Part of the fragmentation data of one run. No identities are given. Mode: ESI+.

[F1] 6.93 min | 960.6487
522.3540 ... 100.0
523.3588 ... 35.0
480.3434 ... 29.2
481.3482 ... 14.9
104.1041 ... 10.5
438.2925 ... 9.9
482.3621 ... 6.1
184.0751 ... 6.0
339.2857 ... 5.5
439.3007 ... 5.0
524.3533 ... 4.8
504.3423 ... 4.0
462.3033 ... 4.0
340.2951 ... 3.7
738.5290 ... 3.5
477.7369 ... 3.2
486.7406 ... 2.6
530.1578 ... 2.6
833.4492 ... 2.5
894.5010 ... 2.5
481.2933 ... 2.4
420.2837 ... 2.3

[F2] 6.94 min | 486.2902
313.2726 ... 100.0
314.2751 ... 19.3
98.9834 ... 16.3
184.0728 ... 4.7
173.0198 ... 4.2
155.0109 ... 4.2
109.1025 ... 3.1
105.1107 ... 2.4
95.0836 ... 2.0

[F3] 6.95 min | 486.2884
313.2719 ... 100.0
155.0089 ... 19.4
314.2771 ... 19.3
98.9829 ... 9.6
95.0851 ... 4.8
173.0213 ... 4.2
109.1011 ... 3.8
104.1074 ... 3.8
239.2342 ... 3.1
247.0564 ... 2.7

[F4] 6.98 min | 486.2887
313.2731 ... 100.0
314.2760 ... 19.6
98.9846 ... 16.5
155.0083 ... 9.9
173.0209 ... 9.6
315.2756 ... 8.0
111.1150 ... 7.9
427.2611 ... 6.0
445.2672 ... 5.8
95.0868 ... 4.7
433.7310 ... 4.2
136.9299 ... 4.0
186.0771 ... 4.0
184.0741 ... 3.9
107.0833 ... 3.9
154.0777 ... 3.7
105.1149 ... 3.7
132.1008 ... 3.5
316.3149 ... 3.5
123.1184 ... 3.4
239.2465 ... 3.2
113.1000 ... 3.1

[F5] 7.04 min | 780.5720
184.0708 ... 100.0
337.2842 ... 11.0
387.2829 ... 10.0
389.3092 ... 9.3
722.4736 ... 9.1
597.4931 ... 8.9
146.9807 ... 8.5
575.5042 ... 7.3
721.4716 ... 7.2
464.3088 ... 6.8
133.0833 ... 5.9
254.1864 ... 5.7
201.1233 ... 5.6
767.3881 ... 5.6
390.3196 ... 5.4
704.2999 ... 5.4
184.1434 ... 5.3
226.0319 ... 5.2
693.9743 ... 5.0
694.9833 ... 5.0
581.8635 ... 4.9
340.3855 ... 4.9

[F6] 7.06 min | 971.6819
508.3754 ... 100.0
509.3733 ... 22.4
506.3272 ... 16.5
508.2720 ... 15.6
630.6138 ... 10.3
510.3574 ... 10.1
104.1058 ... 8.8
464.3075 ... 5.4
486.2914 ... 5.1
488.3198 ... 4.5
509.2810 ... 4.4
884.4719 ... 3.9
385.2967 ... 3.9
511.3728 ... 3.9
631.6240 ... 3.9
967.8290 ... 3.7
709.3158 ... 3.7
704.3352 ... 3.5
472.2808 ... 3.3
512.3776 ... 3.2
601.6243 ... 3.1
366.2359 ... 3.0

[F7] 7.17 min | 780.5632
184.0724 ... 100.0
146.9830 ... 15.3
597.4873 ... 14.0
721.4755 ... 12.8
780.5587 ... 11.9
387.2834 ... 9.3
598.5031 ... 8.8
185.0720 ... 8.6
601.7914 ... 7.0
593.7750 ... 5.8
361.2713 ... 5.7
722.4666 ... 5.6
575.4979 ... 5.5
282.1967 ... 5.4
123.0398 ... 5.2
389.3009 ... 5.0
301.1744 ... 4.9
463.8219 ... 4.9
161.1265 ... 4.8
390.2654 ... 4.7
83.0839 ... 4.6
335.3289 ... 4.6

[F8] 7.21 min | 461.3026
312.2739 ... 100.0
292.2993 ... 30.9
162.0222 ... 19.6
398.2732 ... 15.3
116.0146 ... 15.1
113.0407 ... 13.2
313.2857 ... 11.9
312.3383 ... 11.5
415.2891 ... 9.9
99.0275 ... 9.3
121.0976 ... 7.7
316.9979 ... 7.7
116.0546 ... 7.5
361.2027 ... 7.4
321.2141 ... 7.2
321.2391 ... 7.1
253.9388 ... 6.8
266.2860 ... 6.8
155.0087 ... 6.7
318.0491 ... 6.7
233.2203 ... 6.6
267.2141 ... 6.6

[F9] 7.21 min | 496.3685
184.0725 ... 100.0
393.2909 ... 28.1
104.1071 ... 27.9
452.3659 ... 23.5
127.0330 ... 16.8
124.9992 ... 12.2
353.3123 ... 11.5
436.2353 ... 9.9
172.9953 ... 9.6
394.2977 ... 9.3
170.9466 ... 9.0
322.3055 ... 8.5
178.0591 ... 8.5
105.1090 ... 7.8
231.0632 ... 7.7
154.0542 ... 7.3
207.1323 ... 6.6
393.3283 ... 6.6
229.0888 ... 6.5
296.1815 ... 6.5
367.3174 ... 6.5
226.9854 ... 6.3

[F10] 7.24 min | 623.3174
623.3182 ... 100.0
283.0176 ... 67.5
341.3064 ... 59.6
443.2495 ... 48.8
342.3058 ... 28.1
461.2604 ... 15.8
265.0041 ... 13.4
203.0545 ... 12.5
605.3145 ... 10.3
176.9909 ... 10.3
357.0507 ... 9.4
444.2703 ... 9.3
95.0823 ... 9.0
539.9919 ... 9.0
264.2607 ... 7.3
144.0657 ... 6.7
435.1589 ... 6.3
525.1781 ... 6.0
140.0686 ... 5.6
620.4979 ... 5.6
480.2037 ... 5.5
225.0511 ... 5.3

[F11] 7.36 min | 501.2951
461.2629 ... 100.0
341.3046 ... 16.4
443.2487 ... 11.7
477.2227 ... 7.4
462.2672 ... 6.7
342.3112 ... 4.8
495.2424 ... 4.1
176.9918 ... 3.6
145.9947 ... 2.9
461.3475 ... 2.8
194.9997 ... 2.8
361.2778 ... 2.6
381.3145 ... 2.4
480.2972 ... 2.3
501.2916 ... 2.2
310.1123 ... 2.1
308.9493 ... 2.1
88.0226 ... 2.0
98.9829 ... 2.0

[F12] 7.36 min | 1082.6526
482.3211 ... 100.0
341.3008 ... 46.4
464.3122 ... 29.9
483.3282 ... 27.0
504.3069 ... 11.2
184.0735 ... 5.9
464.3768 ... 4.3
484.3366 ... 4.3
465.3067 ... 3.9
477.5366 ... 3.3
935.9941 ... 3.1
542.2489 ... 3.0
130.0464 ... 2.9
198.0544 ... 2.7
867.9153 ... 2.7
656.2568 ... 2.6
775.2866 ... 2.5
543.1874 ... 2.4
570.1757 ... 2.4
381.3274 ... 2.3
526.2792 ... 2.3
133.0841 ... 2.3

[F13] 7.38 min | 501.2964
461.2628 ... 100.0
341.3020 ... 15.3
443.2568 ... 6.1
461.3127 ... 4.2
120.9652 ... 3.6
145.9941 ... 3.5
462.2586 ... 3.1
477.2273 ... 2.8
381.2951 ... 2.3
216.1006 ... 2.2
364.9652 ... 2.1
443.2987 ... 2.1

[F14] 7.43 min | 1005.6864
524.3699 ... 100.0
525.3770 ... 26.6
104.1060 ... 18.5
546.3583 ... 10.2
526.3733 ... 7.9
506.3582 ... 4.6
489.2924 ... 4.5
482.3206 ... 4.2
698.4547 ... 4.0
105.1105 ... 4.0
628.5395 ... 4.0
136.0782 ... 3.8
149.1279 ... 3.7
637.7477 ... 3.7
406.2744 ... 3.3
699.0836 ... 3.3
237.0843 ... 3.1
782.5583 ... 3.1
855.9920 ... 3.1
184.0656 ... 3.0
436.7420 ... 3.0
561.8213 ... 3.0

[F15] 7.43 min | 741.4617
184.0721 ... 100.0
279.1720 ... 39.3
338.1208 ... 19.0
120.0831 ... 18.6
320.1049 ... 17.8
605.5492 ... 14.5
235.1043 ... 13.3
303.0743 ... 13.2
207.1131 ... 12.9
86.0994 ... 12.7
451.2297 ... 11.7
308.2940 ... 10.4
283.2596 ... 9.0
280.1703 ... 8.7
445.2898 ... 8.7
185.0776 ... 8.5
198.0542 ... 8.3
305.0104 ... 8.3
334.1092 ... 8.2
666.3958 ... 8.2
184.1697 ... 8.1
191.0443 ... 8.1

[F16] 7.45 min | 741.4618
184.0720 ... 100.0
120.0798 ... 27.8
279.1729 ... 26.4
185.0817 ... 12.1
303.0747 ... 11.7
146.9801 ... 11.5
320.0992 ... 9.8
721.9265 ... 9.3
356.1995 ... 8.2
233.1711 ... 8.0
291.1698 ... 7.5
738.4960 ... 7.4
424.1786 ... 7.3
738.8845 ... 7.3
523.5913 ... 7.0
469.1987 ... 6.9
673.1696 ... 6.9
738.9758 ... 6.9
421.2221 ... 6.6
87.0978 ... 6.6
449.2981 ... 6.6
534.4329 ... 6.3

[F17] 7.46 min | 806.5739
184.0714 ... 100.0
361.2731 ... 23.3
185.0750 ... 17.9
606.5665 ... 17.7
623.4896 ... 16.9
339.2863 ... 13.2
747.5188 ... 11.9
337.2590 ... 11.8
605.5344 ... 11.6
164.0041 ... 10.7
619.5980 ... 9.8
341.3105 ... 9.4
146.9831 ... 9.2
748.4951 ... 9.1
802.6418 ... 9.0
744.4692 ... 8.7
621.4949 ... 8.4
352.8635 ... 8.2
471.2539 ... 8.2
349.3640 ... 8.1
804.5435 ... 8.0
138.0569 ... 7.9

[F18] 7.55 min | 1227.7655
366.1380 ... 100.0
758.5724 ... 89.3
759.5715 ... 72.2
184.0728 ... 39.4
760.5720 ... 29.7
466.3233 ... 18.0
367.1427 ... 17.2
510.3863 ... 12.9
368.1479 ... 11.8
168.0614 ... 11.0
844.5980 ... 10.3
690.2505 ... 9.2
467.3297 ... 9.0
520.4960 ... 8.8
1209.7294 ... 8.1
204.0853 ... 7.3
539.5151 ... 6.8
528.1890 ... 6.6
1211.7386 ... 6.6
366.2595 ... 6.5
464.3076 ... 6.2
425.3064 ... 6.2

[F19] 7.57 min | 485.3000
445.2670 ... 100.0
427.2566 ... 10.6
176.9900 ... 9.7
446.2694 ... 9.1
479.2409 ... 8.8
308.9386 ... 7.8
194.9995 ... 6.5
341.3044 ... 6.3
228.9776 ... 6.0
294.3208 ... 5.8
461.2301 ... 5.2
146.0003 ... 4.3
466.3226 ... 3.8
342.3079 ... 3.6
312.3289 ... 3.4
313.3242 ... 2.7
365.3049 ... 2.6
346.9547 ... 2.5
448.3298 ... 2.2
138.0571 ... 2.2
126.0621 ... 2.2
164.0069 ... 2.1

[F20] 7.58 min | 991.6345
466.3257 ... 100.0
467.3307 ... 36.8
526.3129 ... 15.6
524.3759 ... 7.7
510.3849 ... 6.7
341.3065 ... 6.1
294.3090 ... 5.8
198.0514 ... 5.6
184.0753 ... 5.1
342.3091 ... 4.5
421.2664 ... 4.4
312.3214 ... 4.2
448.3156 ... 4.2
366.1570 ... 3.4
467.3801 ... 3.4
466.3982 ... 3.3
354.2977 ... 3.3
423.2856 ... 3.2
658.2387 ... 3.2
858.6343 ... 3.2
366.1963 ... 3.0
988.6224 ... 3.0

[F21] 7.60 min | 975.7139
510.3900 ... 100.0
510.2915 ... 22.5
508.3745 ... 21.5
511.3955 ... 13.4
509.3785 ... 11.9
104.1071 ... 8.4
511.2982 ... 8.3
631.6180 ... 7.8
466.3293 ... 7.1
512.3993 ... 6.1
264.2653 ... 5.2
630.6088 ... 4.9
488.3064 ... 4.2
512.2989 ... 4.0
510.4546 ... 3.7
956.7322 ... 2.7
958.0801 ... 2.5
510.5277 ... 2.4
503.0986 ... 2.4
628.5670 ... 2.3
485.2843 ... 2.3
532.3664 ... 2.3

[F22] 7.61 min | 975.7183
510.3898 ... 100.0
508.3737 ... 61.6
509.3781 ... 39.4
630.6169 ... 26.3
511.3918 ... 20.9
510.2868 ... 20.3
631.6194 ... 12.7
613.6236 ... 10.1
511.2931 ... 9.2
512.4066 ... 9.1
104.1044 ... 9.0
466.3282 ... 8.5
954.7280 ... 8.1
467.3366 ... 8.0
369.3756 ... 7.1
363.2291 ... 7.1
628.5680 ... 6.7
264.2665 ... 6.6
242.1516 ... 6.5
532.3690 ... 6.1
728.5099 ... 5.8
184.0757 ... 5.8

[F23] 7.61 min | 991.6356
466.3285 ... 100.0
467.3246 ... 38.3
184.0763 ... 24.1
204.0898 ... 12.6
468.3457 ... 12.0
524.3837 ... 11.6
530.3494 ... 11.1
526.2708 ... 10.3
294.3163 ... 9.4
512.1937 ... 8.5
104.1025 ... 7.4
488.3072 ... 7.3
341.3012 ... 6.4
354.2552 ... 6.4
725.5562 ... 6.3
549.3541 ... 6.0
837.9996 ... 6.0
508.2902 ... 5.9
138.0540 ... 5.8
932.5615 ... 5.7
617.2851 ... 5.4
732.5427 ... 5.0

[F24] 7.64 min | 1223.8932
366.1373 ... 100.0
758.5627 ... 42.6
759.5692 ... 32.6
184.0720 ... 24.9
466.3386 ... 12.4
690.2550 ... 11.2
510.1857 ... 10.0
732.5510 ... 9.8
781.5518 ... 9.8
186.0705 ... 9.4
1000.9672 ... 9.3
488.3048 ... 8.2
682.5775 ... 8.0
524.3138 ... 7.2
204.0825 ... 7.0
767.5557 ... 6.8
138.0545 ... 6.7
728.5725 ... 6.4
528.2168 ... 6.3
310.1225 ... 6.2
805.5972 ... 5.8
780.5223 ... 5.7

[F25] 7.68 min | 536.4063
104.1061 ... 100.0
184.0710 ... 79.3
536.4097 ... 65.2
475.2527 ... 16.5
125.0009 ... 16.2
185.0771 ... 15.5
105.1089 ... 7.2
227.9303 ... 4.9
166.0576 ... 4.4
226.0245 ... 4.1
393.3371 ... 4.1
190.9662 ... 3.9
86.0954 ... 3.8
204.0806 ... 3.8
104.1360 ... 3.7
473.2042 ... 3.7
181.0236 ... 3.6
494.0860 ... 3.6
241.1456 ... 3.6
505.3448 ... 3.5
167.9823 ... 3.3
139.0676 ... 3.2

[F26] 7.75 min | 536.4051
184.0725 ... 100.0
104.1056 ... 79.6
536.4112 ... 73.9
195.0013 ... 59.2
124.9995 ... 41.5
534.3887 ... 21.4
341.2996 ... 18.4
240.0948 ... 15.4
176.9919 ... 12.7
443.2516 ... 10.8
86.1003 ... 10.7
181.0227 ... 9.4
518.3979 ... 9.1
269.0403 ... 9.0
85.0260 ... 7.1
185.0775 ... 6.7
166.0693 ... 6.2
517.2795 ... 6.2
177.0849 ... 6.1
177.9928 ... 5.7
341.3644 ... 5.5
135.1181 ... 5.5

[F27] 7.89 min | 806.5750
184.0720 ... 100.0
361.2728 ... 19.6
623.4946 ... 16.5
264.2675 ... 14.9
806.5739 ... 8.3
601.5182 ... 8.1
748.5040 ... 8.0
184.1156 ... 6.9
185.0704 ... 6.5
747.4954 ... 6.5
605.5704 ... 6.1
771.9705 ... 6.0
619.5569 ... 6.0
518.8677 ... 5.9
649.3208 ... 5.7
804.5470 ... 5.7
619.6044 ... 5.6
389.3094 ... 5.4
208.0040 ... 5.1
343.3062 ... 5.1
657.7258 ... 5.1
176.1518 ... 4.9

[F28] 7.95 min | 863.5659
603.5359 ... 100.0
184.0729 ... 55.6
605.5422 ... 53.9
604.5397 ... 46.4
264.2670 ... 25.5
601.5260 ... 24.8
606.5539 ... 20.9
520.5070 ... 13.2
95.0846 ... 12.4
185.0765 ... 12.2
564.3212 ... 12.1
313.2681 ... 11.7
247.2534 ... 10.7
838.5619 ... 10.3
109.0978 ... 9.9
390.3058 ... 9.7
737.5787 ... 9.6
239.2062 ... 9.1
588.2693 ... 8.8
303.1897 ... 8.7
780.5446 ... 8.3
521.5215 ... 8.3

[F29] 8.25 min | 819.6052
184.0724 ... 100.0
185.0815 ... 15.3
759.5313 ... 7.4
633.5814 ... 7.3
815.6467 ... 6.5
274.0970 ... 6.0
186.0768 ... 5.0
819.6028 ... 4.5
341.3001 ... 4.4
185.1276 ... 4.2
632.5756 ... 4.0
760.5134 ... 4.0
721.4704 ... 4.0
302.1312 ... 3.9
275.0973 ... 3.8
764.4940 ... 3.8
731.2540 ... 3.7
355.2396 ... 3.6
168.0617 ... 3.5
763.4875 ... 3.5
632.4892 ... 3.5
339.2864 ... 3.3

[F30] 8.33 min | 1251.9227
758.5642 ... 100.0
759.5791 ... 19.1
184.0710 ... 10.5
760.5616 ... 7.9
754.5382 ... 5.4
781.5539 ... 5.0
1249.7460 ... 4.8
761.5673 ... 4.0
755.5414 ... 3.7
780.5253 ... 3.5
878.3442 ... 3.4
806.5654 ... 3.1
841.5006 ... 3.0
601.5337 ... 2.9
726.5827 ... 2.9
519.3547 ... 2.9
466.3398 ... 2.9
184.0975 ... 2.8
774.6471 ... 2.8
366.1319 ... 2.8
495.3650 ... 2.8
653.3744 ... 2.8

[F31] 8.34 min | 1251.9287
758.5678 ... 100.0
759.5698 ... 54.2
184.0700 ... 13.9
755.5316 ... 8.7
760.5920 ... 8.3
758.6776 ... 8.2
780.5433 ... 7.6
726.5500 ... 7.0
494.3600 ... 6.9
894.4915 ... 6.9
784.5867 ... 6.1
755.5912 ... 5.7
497.3619 ... 5.0
785.6340 ... 4.9
485.2967 ... 4.7
806.5749 ... 4.7
495.3830 ... 4.6
752.4949 ... 4.5
732.5828 ... 4.3
758.8275 ... 4.2
763.5306 ... 4.2
785.5828 ... 4.2

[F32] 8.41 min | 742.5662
184.0721 ... 100.0
605.5512 ... 11.7
601.5204 ... 6.2
602.5236 ... 3.7
683.4899 ... 3.0
124.9975 ... 2.6
603.5349 ... 2.5

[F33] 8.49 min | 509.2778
509.2787 ... 100.0
453.2157 ... 15.7
148.0872 ... 10.6
276.0403 ... 10.3
219.1019 ... 7.9
83.0798 ... 7.7
135.1154 ... 7.2
145.0478 ... 6.9
194.0754 ... 6.6
193.1195 ... 6.5
336.3662 ... 6.4
188.9973 ... 6.0
130.0456 ... 5.5
184.0708 ... 5.4
306.0424 ... 5.4
344.2021 ... 5.3
507.2283 ... 5.2
454.2229 ... 5.0

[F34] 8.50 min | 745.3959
184.0722 ... 100.0
384.1922 ... 38.8
605.5491 ... 11.8
385.1942 ... 11.4
606.5543 ... 4.1
185.0755 ... 3.6
601.5182 ... 2.7
250.0869 ... 2.5
272.0668 ... 2.2
402.1995 ... 2.0

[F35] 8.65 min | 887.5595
627.5363 ... 100.0
341.3032 ... 37.3
184.0721 ... 33.8
628.5436 ... 24.1
629.5429 ... 19.4
887.5588 ... 16.5
201.1683 ... 13.9
267.2699 ... 11.4
283.0186 ... 10.9
885.5940 ... 10.3
105.0671 ... 9.6
721.9545 ... 9.2
186.0733 ... 8.6
335.2532 ... 8.5
630.5505 ... 8.5
829.5182 ... 8.4
202.1173 ... 7.9
342.3124 ... 7.9
607.3810 ... 7.5
203.1796 ... 7.2
662.3492 ... 7.2
885.5194 ... 7.1

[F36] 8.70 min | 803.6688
184.0724 ... 100.0
747.4975 ... 13.1
146.9783 ... 6.5
623.4979 ... 6.5
185.0752 ... 6.2
621.4838 ... 3.6
164.9919 ... 2.8
602.5237 ... 2.7
387.2842 ... 2.7
624.5048 ... 2.7
605.5557 ... 2.5
401.2588 ... 2.4
800.6384 ... 2.0
503.3322 ... 2.0

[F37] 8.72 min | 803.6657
184.0723 ... 100.0
185.0755 ... 10.1
623.5009 ... 7.7
361.2753 ... 5.7
747.4916 ... 5.3
146.9816 ... 3.3
124.9966 ... 2.2
619.5261 ... 2.2

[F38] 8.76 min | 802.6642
184.0724 ... 100.0
747.4885 ... 11.8
623.4976 ... 11.5
185.0758 ... 8.6
146.9799 ... 8.0
800.6538 ... 3.6
802.6631 ... 3.4
601.5166 ... 3.4
620.4788 ... 2.8
617.5135 ... 2.7

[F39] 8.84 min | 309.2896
309.2886 ... 100.0
98.0495 ... 15.4
195.1515 ... 11.3
95.0860 ... 10.2
111.0541 ... 7.6
200.8897 ... 7.4
94.0732 ... 6.9
167.1230 ... 6.7
197.1671 ... 5.7
225.2038 ... 5.7
211.1775 ... 5.6
85.0433 ... 5.5
218.8783 ... 5.0
170.1039 ... 4.6
209.1674 ... 4.6
267.1813 ... 4.3

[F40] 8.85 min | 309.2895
309.2882 ... 100.0
97.0384 ... 16.2
98.0460 ... 14.3
154.9424 ... 10.3
112.0613 ... 8.6
111.0522 ... 7.8
85.0369 ... 7.4
197.1621 ... 7.1
128.0623 ... 6.6
218.8656 ... 6.6
249.1374 ... 5.6

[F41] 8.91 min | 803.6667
184.0726 ... 100.0
623.5001 ... 22.6
747.4902 ... 20.5
146.9811 ... 13.0
185.0752 ... 8.7
601.5212 ... 8.4
624.5093 ... 6.4
748.5010 ... 4.8
619.4616 ... 3.4
744.4725 ... 2.7
801.6676 ... 2.5
361.2692 ... 2.4
743.4678 ... 2.2

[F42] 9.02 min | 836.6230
184.0722 ... 100.0
834.6299 ... 24.2
653.5428 ... 18.5
651.5350 ... 14.7
361.2767 ... 13.9
776.6156 ... 12.2
777.5562 ... 10.0
366.1422 ... 9.9
836.6150 ... 9.8
652.6253 ... 9.3
208.0035 ... 8.8
791.5801 ... 8.8
186.0734 ... 8.7
146.9799 ... 8.7
363.2814 ... 7.5
654.5417 ... 7.5
185.0690 ... 7.2
267.2817 ... 6.9
262.0512 ... 6.8
124.0910 ... 6.7
779.5539 ... 6.6
834.5455 ... 6.4

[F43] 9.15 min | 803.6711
184.0721 ... 100.0
747.4886 ... 19.3
146.9815 ... 11.5
623.5006 ... 9.3
185.0751 ... 7.3
624.5104 ... 4.6
601.5182 ... 4.6
361.2718 ... 4.2
748.4924 ... 4.0
621.4770 ... 2.8
602.5242 ... 2.4
86.0948 ... 2.1

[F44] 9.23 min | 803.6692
184.0724 ... 100.0
747.4935 ... 15.0
623.4987 ... 11.8
146.9815 ... 9.4
185.0761 ... 6.5
624.4989 ... 4.2
621.5037 ... 4.1
748.5045 ... 3.8
800.6502 ... 2.9
745.4835 ... 2.8
803.6729 ... 2.7
801.6485 ... 2.5
601.5241 ... 2.4
104.1061 ... 2.2
361.2640 ... 2.2
619.5318 ... 2.2
599.5289 ... 2.1

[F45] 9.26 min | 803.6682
184.0728 ... 100.0
747.4890 ... 13.2
146.9808 ... 12.2
623.5016 ... 9.3
185.0755 ... 6.1
748.4861 ... 4.8
621.4883 ... 4.6
745.4838 ... 4.1
601.5177 ... 3.2
800.6636 ... 2.5
86.0963 ... 2.4
801.6518 ... 2.3
619.5289 ... 2.2
624.5056 ... 2.1
361.2762 ... 2.0

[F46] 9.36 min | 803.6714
184.0723 ... 100.0
747.4930 ... 14.5
623.5005 ... 12.8
146.9809 ... 12.7
185.0766 ... 5.9
745.4749 ... 5.8
624.5015 ... 5.5
748.4838 ... 5.0
803.6725 ... 4.8
621.4802 ... 4.3
361.2722 ... 4.2
601.5199 ... 4.2
746.4790 ... 3.7
800.6560 ... 2.5
622.4742 ... 2.5
283.9935 ... 2.1

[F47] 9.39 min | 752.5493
184.0728 ... 100.0
361.2732 ... 57.1
387.2878 ... 47.4
362.2762 ... 22.3
388.2938 ... 13.7
390.2770 ... 13.4
146.9814 ... 11.1
695.4608 ... 9.0
609.5193 ... 8.9
203.1784 ... 7.7
571.4679 ... 6.6
610.5239 ... 5.8
364.2580 ... 5.6
279.2647 ... 5.4
185.0746 ... 5.1
121.0997 ... 4.8
135.1195 ... 4.6
93.0681 ... 4.5
148.1176 ... 4.5
363.2830 ... 4.5
305.2833 ... 4.4
269.2259 ... 4.3

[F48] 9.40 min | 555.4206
555.4207 ... 100.0
264.2688 ... 6.7
184.0855 ... 5.1
99.0794 ... 4.7
474.4695 ... 4.6
390.3552 ... 3.7
391.2939 ... 3.4
135.1182 ... 3.1
209.1908 ... 3.1
284.2760 ... 3.0
282.2753 ... 3.0
201.1641 ... 2.8

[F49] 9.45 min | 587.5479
587.5430 ... 100.0
184.0745 ... 20.2
104.1064 ... 20.1
529.3537 ... 11.5
124.9978 ... 10.7
357.0670 ... 8.4
195.0308 ... 7.6
197.0777 ... 7.5
530.3567 ... 7.0
129.0518 ... 6.6
157.0253 ... 6.6
165.0517 ... 6.4
337.1537 ... 6.1
584.5046 ... 6.0
323.1517 ... 5.8
311.1619 ... 5.1
240.1009 ... 4.7
569.4298 ... 4.7

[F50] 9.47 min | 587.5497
587.5463 ... 100.0
529.3499 ... 10.9
109.0596 ... 5.7
337.1594 ... 5.3
124.9970 ... 5.1
151.0297 ... 4.3
184.0735 ... 4.0
441.4059 ... 4.0
479.3458 ... 3.9
140.0657 ... 3.8
240.1029 ... 3.8
481.3292 ... 3.8
567.5432 ... 3.7
336.1857 ... 3.5

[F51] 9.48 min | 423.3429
423.3420 ... 100.0
131.0023 ... 10.8
185.0735 ... 10.8
254.9363 ... 8.7
132.9958 ... 8.5
196.9486 ... 8.2
121.1012 ... 7.5
139.9715 ... 7.4
184.0501 ... 6.9
179.1042 ... 6.6
209.0124 ... 6.6
226.0390 ... 6.5
109.1036 ... 6.4
210.0188 ... 6.1
339.2131 ... 6.0
163.0116 ... 5.9
173.0217 ... 5.9
201.0244 ... 5.9
361.0878 ... 5.1

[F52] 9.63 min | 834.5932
184.0728 ... 100.0
492.4778 ... 90.4
264.2681 ... 44.3
236.2370 ... 30.0
832.5811 ... 21.6
493.4835 ... 19.4
773.5107 ... 16.6
649.5187 ... 16.0
816.5816 ... 14.2
474.4651 ... 12.5
146.9803 ... 10.9
237.2370 ... 8.1
834.5967 ... 7.7
494.4826 ... 7.1
817.5888 ... 6.9
282.2805 ... 6.3
265.2733 ... 5.6
185.0773 ... 5.3
774.5144 ... 4.9
650.5153 ... 4.8
475.4687 ... 4.4
777.5331 ... 3.3

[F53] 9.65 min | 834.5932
184.0724 ... 100.0
492.4777 ... 84.8
264.2681 ... 43.6
236.2362 ... 37.9
493.4802 ... 27.1
832.5820 ... 19.9
146.9806 ... 17.9
773.5058 ... 16.8
474.4671 ... 15.2
265.2699 ... 10.5
649.5208 ... 9.5
462.4679 ... 9.2
774.5189 ... 8.3
816.5812 ... 7.8
834.5939 ... 7.4
282.2786 ... 6.8
817.5805 ... 6.3
361.2860 ... 5.9
777.5480 ... 5.8
650.5203 ... 5.5
254.2500 ... 4.8
475.4702 ... 4.7

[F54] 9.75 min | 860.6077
518.4930 ... 100.0
262.2520 ... 91.5
184.0732 ... 78.2
519.4902 ... 41.4
500.4835 ... 26.9
842.6036 ... 23.4
263.2549 ... 13.9
843.5980 ... 13.8
280.2625 ... 11.9
488.4846 ... 11.4
501.4861 ... 9.4
250.2503 ... 8.9
520.5033 ... 7.9
857.7269 ... 7.7
502.4968 ... 5.8
844.6234 ... 5.1
185.0747 ... 4.9
489.4813 ... 4.4
856.7145 ... 4.2
256.2629 ... 3.8
858.7280 ... 3.7
536.4933 ... 3.5

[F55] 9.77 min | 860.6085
262.2533 ... 100.0
518.4931 ... 98.8
519.4951 ... 42.8
184.0729 ... 38.1
263.2543 ... 22.8
500.4845 ... 21.1
842.6016 ... 19.1
280.2610 ... 12.6
520.5004 ... 11.4
250.2520 ... 9.2
185.0744 ... 8.6
843.5997 ... 8.3
501.4823 ... 8.0
502.4919 ... 7.1
857.7203 ... 6.9
488.4879 ... 4.9
680.5436 ... 4.8
281.2599 ... 3.8
489.4706 ... 2.7

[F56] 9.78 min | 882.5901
882.5869 ... 100.0
184.0729 ... 67.0
185.0759 ... 16.8
880.7052 ... 12.2
878.6689 ... 8.3
305.9853 ... 7.6
603.5281 ... 7.4
355.3662 ... 7.1
821.6401 ... 6.9
879.6641 ... 6.5
184.8832 ... 6.2
124.9926 ... 5.5
186.0635 ... 5.4
699.6361 ... 5.1
390.3093 ... 5.0
825.5252 ... 5.0
738.5160 ... 4.8
743.6094 ... 4.8
722.5552 ... 4.6
683.4945 ... 4.5
608.2565 ... 4.4
341.3015 ... 4.2

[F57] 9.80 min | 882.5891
184.0720 ... 100.0
882.5914 ... 31.0
880.7120 ... 9.7
305.9792 ... 6.9
185.0887 ... 5.3
395.3206 ... 4.9
603.5245 ... 4.9
880.5351 ... 4.8
396.3617 ... 4.8
879.5714 ... 4.8
526.1533 ... 4.4
821.6395 ... 4.1
822.6514 ... 4.0
247.0540 ... 3.9
368.2065 ... 3.8
297.9856 ... 3.7
820.6136 ... 3.7
184.1279 ... 3.6
683.5310 ... 3.6
716.5130 ... 3.4
787.4960 ... 3.3
604.5326 ... 3.3

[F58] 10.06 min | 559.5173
559.5129 ... 100.0
557.4382 ... 80.8
144.1126 ... 7.6
183.0938 ... 6.1
184.0515 ... 5.8
209.0792 ... 5.6
155.0090 ... 5.3
557.3337 ... 5.0
215.1295 ... 4.9
483.3546 ... 4.9
301.2567 ... 4.4
150.1297 ... 4.2

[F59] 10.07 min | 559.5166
559.5183 ... 100.0
557.4381 ... 19.4
184.0515 ... 5.2
154.0927 ... 4.3
281.1371 ... 3.9
319.1872 ... 3.8
403.3422 ... 3.6
108.0875 ... 3.5
557.3751 ... 3.2
350.3625 ... 3.1
219.1681 ... 3.1
223.0886 ... 3.0
316.1127 ... 2.9
261.1840 ... 2.5

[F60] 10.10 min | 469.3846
469.3856 ... 100.0
264.2664 ... 10.0
281.1302 ... 8.2
227.0534 ... 6.1
308.1226 ... 5.4
250.2478 ... 4.8
206.0859 ... 4.6
135.0806 ... 3.7

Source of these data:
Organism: Homo sapiens
MS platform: maXis
Preparation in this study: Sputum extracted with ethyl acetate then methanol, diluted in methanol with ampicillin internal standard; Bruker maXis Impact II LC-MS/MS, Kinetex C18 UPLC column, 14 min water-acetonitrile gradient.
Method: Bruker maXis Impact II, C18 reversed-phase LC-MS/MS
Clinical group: cystic fibrosis
Material: sputum
Extract: ethyl acetate and methanol
Project: Longitudinal CF Sputum Samples
